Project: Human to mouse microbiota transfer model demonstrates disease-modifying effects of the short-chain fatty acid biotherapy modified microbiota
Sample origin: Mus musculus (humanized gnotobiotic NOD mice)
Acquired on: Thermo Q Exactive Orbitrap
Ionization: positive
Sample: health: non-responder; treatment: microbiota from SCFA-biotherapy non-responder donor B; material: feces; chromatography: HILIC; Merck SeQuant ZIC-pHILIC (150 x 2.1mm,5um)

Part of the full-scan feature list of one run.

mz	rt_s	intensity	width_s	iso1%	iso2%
351.1763	506	1.4e6	37	-	-
274.1411	506	1.4e6	13	-	-
241.1180	507	3.2e6	43	-	-
406.1715	507	1.1e6	10	-	-
505.2955	508	1.5e6	27	-	-
306.0981	508	1.1e6	21	-	-
243.0867	509	5.7e6	30	-	-
332.1707	509	1.6e6	54	-	-
401.2876	509	1.3e6	35	-	-
230.1393	509	1.1e6	34	-	-
399.1790	509	1.1e6	25	-	-
238.0828	510	3.8e6	17	-	-
401.1157	510	3.4e6	15	-	-
317.1833	510	2.1e6	48	-	-
131.0706	510	1.9e6	13	-	-
388.1603	510	1.8e6	84	-	-
166.0868	511	2.1e6	17	-	-
157.0864	511	1.5e6	36	-	-
305.1244	511	1.2e6	29	-	-
310.0901	512	5.6e6	16	-	-
184.0974	512	5.0e6	18	15	-
152.0710	512	3.9e6	17	-	-
256.0818	512	3.7e6	46	-	-
357.1661	512	1.7e6	45	-	-
395.2022	512	1.4e6	63	-	-
433.1345	512	1.1e6	25	-	-
415.2446	512	1.1e6	17	-	-
238.0714	512	5.9e6	15	-	-
292.1179	512	3.6e6	13	-	-
166.0504	512	2.4e6	14	-	-
429.1653	512	1.4e6	15	-	-
154.0866	512	1.4e6	19	-	-
341.1346	512	1.3e6	24	-	-
289.1397	513	2.2e6	28	-	-
334.1501	513	2.1e6	25	-	-
338.1827	513	1.4e6	16	-	-
185.0814	513	1.4e6	70	-	-
286.1298	513	1.2e6	5	-	-
378.2127	513	1.1e6	25	-	-
231.1342	514	1.9e6	12	-	-
